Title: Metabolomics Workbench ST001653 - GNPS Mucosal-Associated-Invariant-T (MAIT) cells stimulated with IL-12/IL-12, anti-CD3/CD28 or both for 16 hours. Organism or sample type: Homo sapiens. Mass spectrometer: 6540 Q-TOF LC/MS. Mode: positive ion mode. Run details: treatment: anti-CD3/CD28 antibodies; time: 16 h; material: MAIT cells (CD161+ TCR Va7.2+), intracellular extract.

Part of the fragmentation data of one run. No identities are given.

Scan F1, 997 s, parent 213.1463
• ion at 82.949, 745
• ion at 85.063, 959
• ion at 85.996, 566
• ion at 88.075, 1000
• ion at 94.072, 422
• ion at 128.952, 313
• ion at 141.065, 208
• ion at 171.090, 298
• ion at 172.933, 233
• ion at 213.147, 325

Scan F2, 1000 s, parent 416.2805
• ion at 74.095, 64
• ion at 268.297, 38
• ion at 277.974, 37
• ion at 296.331, 1000
• ion at 296.743, 37
• ion at 297.241, 44
• ion at 297.334, 443
• ion at 298.338, 104
• ion at 333.164, 34
• ion at 416.277, 345

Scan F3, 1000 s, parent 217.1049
• ion at 72.079, 384
• ion at 74.097, 1000
• ion at 80.946, 286
• ion at 111.044, 330
• ion at 122.094, 350
• ion at 128.943, 435
• ion at 143.073, 208
• ion at 149.058, 373
• ion at 178.113, 272
• ion at 191.103, 441

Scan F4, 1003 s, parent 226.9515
• ion at 62.060, 745
• ion at 84.961, 656
• ion at 90.975, 1000
• ion at 96.089, 270
• ion at 100.954, 226
• ion at 100.968, 414
• ion at 109.098, 213
• ion at 127.007, 210
• ion at 160.094, 192
• ion at 212.236, 346

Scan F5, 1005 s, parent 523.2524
• ion at 89.059, 133
• ion at 99.041, 85
• ion at 194.164, 111
• ion at 330.907, 64
• ion at 416.274, 66
• ion at 434.047, 74
• ion at 442.798, 103
• ion at 511.082, 159
• ion at 514.674, 116
• ion at 523.252, 1000

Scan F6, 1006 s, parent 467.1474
• ion at 133.064, 344
• ion at 133.983, 525
• ion at 193.118, 252
• ion at 262.922, 264
• ion at 270.111, 272
• ion at 299.130, 218
• ion at 319.109, 235
• ion at 376.833, 273
• ion at 404.770, 232
• ion at 467.145, 1000

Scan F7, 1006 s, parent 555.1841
• ion at 101.061, 256
• ion at 223.095, 117
• ion at 251.123, 254
• ion at 281.075, 238
• ion at 306.052, 127
• ion at 329.841, 178
• ion at 350.884, 123
• ion at 393.262, 134
• ion at 514.080, 124
• ion at 555.180, 1000

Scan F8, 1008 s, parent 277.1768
• ion at 62.982, 965
• ion at 80.947, 722
• ion at 118.083, 928
• ion at 149.021, 368
• ion at 173.046, 524
• ion at 173.094, 312
• ion at 200.919, 602
• ion at 230.932, 438
• ion at 242.245, 982
• ion at 277.175, 1000

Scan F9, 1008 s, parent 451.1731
• ion at 151.070, 64
• ion at 262.923, 59
• ion at 348.842, 77
• ion at 351.851, 65
• ion at 368.125, 242
• ion at 386.976, 73
• ion at 395.156, 68
• ion at 397.130, 72
• ion at 420.243, 56
• ion at 451.171, 1000

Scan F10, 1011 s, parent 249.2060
• ion at 60.053, 377
• ion at 117.856, 63
• ion at 125.097, 146
• ion at 152.068, 633
• ion at 160.076, 1000
• ion at 168.928, 644
• ion at 191.037, 216
• ion at 205.179, 76
• ion at 209.108, 221
• ion at 229.236, 519

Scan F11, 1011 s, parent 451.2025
• ion at 151.040, 248
• ion at 156.101, 229
• ion at 195.022, 458
• ion at 245.093, 460
• ion at 258.834, 221
• ion at 260.134, 266
• ion at 303.124, 230
• ion at 325.195, 236
• ion at 368.124, 315
• ion at 451.206, 1000

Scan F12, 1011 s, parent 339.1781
• ion at 123.040, 309
• ion at 152.071, 99
• ion at 158.079, 81
• ion at 184.168, 170
• ion at 224.906, 38
• ion at 225.093, 114
• ion at 256.065, 273
• ion at 307.185, 101
• ion at 321.203, 122
• ion at 339.177, 1000

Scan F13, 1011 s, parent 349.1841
• ion at 81.094, 23
• ion at 83.084, 185
• ion at 203.096, 44
• ion at 239.034, 38
• ion at 283.124, 90
• ion at 312.327, 159
• ion at 317.313, 23
• ion at 320.832, 21
• ion at 341.261, 19
• ion at 349.181, 1000

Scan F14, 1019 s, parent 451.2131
• ion at 111.078, 256
• ion at 123.041, 157
• ion at 193.141, 236
• ion at 220.931, 217
• ion at 250.150, 153
• ion at 255.931, 173
• ion at 269.063, 202
• ion at 295.186, 177
• ion at 321.161, 184
• ion at 451.215, 1000

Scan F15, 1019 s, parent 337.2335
• ion at 103.037, 163
• ion at 112.082, 387
• ion at 129.020, 218
• ion at 139.014, 266
• ion at 163.071, 373
• ion at 208.052, 137
• ion at 218.908, 97
• ion at 305.207, 1000
• ion at 306.210, 750
• ion at 319.188, 170

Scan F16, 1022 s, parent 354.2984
• ion at 90.975, 500
• ion at 123.079, 177
• ion at 225.987, 239
• ion at 252.123, 216
• ion at 271.279, 228
• ion at 293.170, 240
• ion at 294.157, 202
• ion at 323.184, 243
• ion at 332.318, 284
• ion at 354.298, 1000

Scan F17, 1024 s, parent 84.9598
• ion at 70.224, 413
• ion at 75.632, 1000

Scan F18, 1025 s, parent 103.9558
• ion at 60.202, 109
• ion at 62.928, 726
• ion at 62.982, 1000
• ion at 63.009, 99
• ion at 63.571, 299
• ion at 64.808, 101
• ion at 101.637, 256

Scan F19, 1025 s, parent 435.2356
• ion at 81.069, 116
• ion at 90.977, 262
• ion at 107.966, 120
• ion at 216.921, 97
• ion at 220.934, 115
• ion at 332.256, 107
• ion at 352.146, 155
• ion at 379.207, 113
• ion at 405.182, 96
• ion at 435.231, 1000

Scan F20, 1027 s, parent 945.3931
• ion at 90.976, 10
• ion at 106.949, 31
• ion at 242.923, 14
• ion at 247.107, 16
• ion at 615.957, 12
• ion at 674.765, 10
• ion at 700.964, 11
• ion at 738.809, 16
• ion at 936.281, 14
• ion at 945.391, 1000

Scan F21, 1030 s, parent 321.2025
• ion at 67.053, 267
• ion at 107.084, 84
• ion at 119.086, 160
• ion at 138.905, 184
• ion at 168.102, 85
• ion at 186.963, 120
• ion at 189.043, 97
• ion at 277.093, 159
• ion at 286.269, 195
• ion at 321.204, 1000

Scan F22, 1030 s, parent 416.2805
• ion at 90.976, 72
• ion at 108.044, 75
• ion at 120.086, 114
• ion at 208.103, 50
• ion at 232.999, 75
• ion at 286.117, 73
• ion at 296.332, 1000
• ion at 297.334, 117
• ion at 411.223, 116
• ion at 416.282, 56

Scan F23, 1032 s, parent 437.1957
• ion at 109.063, 71
• ion at 230.137, 46
• ion at 268.795, 63
• ion at 274.077, 43
• ion at 304.855, 34
• ion at 323.831, 54
• ion at 365.197, 60
• ion at 391.202, 46
• ion at 405.181, 32
• ion at 437.192, 1000

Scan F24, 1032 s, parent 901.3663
• ion at 258.902, 161
• ion at 397.026, 215
• ion at 547.026, 168
• ion at 719.068, 126
• ion at 744.354, 111
• ion at 755.299, 131
• ion at 821.108, 118
• ion at 847.295, 122
• ion at 855.603, 165
• ion at 901.367, 1000

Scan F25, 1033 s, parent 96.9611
• ion at 76.380, 248
• ion at 77.877, 1000

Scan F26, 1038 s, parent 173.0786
• ion at 73.945, 343
• ion at 74.930, 172
• ion at 116.946, 43
• ion at 119.017, 313
• ion at 132.086, 115
• ion at 146.085, 1000
• ion at 155.951, 40

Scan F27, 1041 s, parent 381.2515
• ion at 142.027, 388
• ion at 183.174, 254
• ion at 211.178, 189
• ion at 213.037, 1000
• ion at 240.231, 368
• ion at 283.284, 171
• ion at 323.246, 214
• ion at 324.250, 168
• ion at 335.144, 233
• ion at 381.251, 621

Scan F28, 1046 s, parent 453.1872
• ion at 112.896, 68
• ion at 164.115, 44
• ion at 182.994, 58
• ion at 184.890, 84
• ion at 235.153, 44
• ion at 236.985, 59
• ion at 259.945, 53
• ion at 320.114, 43
• ion at 422.255, 57
• ion at 453.188, 1000

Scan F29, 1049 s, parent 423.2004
• ion at 62.980, 46
• ion at 80.946, 32
• ion at 90.976, 138
• ion at 126.050, 42
• ion at 240.231, 68
• ion at 334.277, 47
• ion at 335.761, 37
• ion at 355.144, 45
• ion at 391.233, 40
• ion at 423.198, 1000

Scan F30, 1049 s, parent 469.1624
• ion at 142.940, 393
• ion at 158.963, 389
• ion at 197.973, 470
• ion at 220.931, 818
• ion at 239.087, 454
• ion at 262.212, 444
• ion at 265.934, 365
• ion at 332.840, 573
• ion at 333.199, 404
• ion at 469.159, 1000
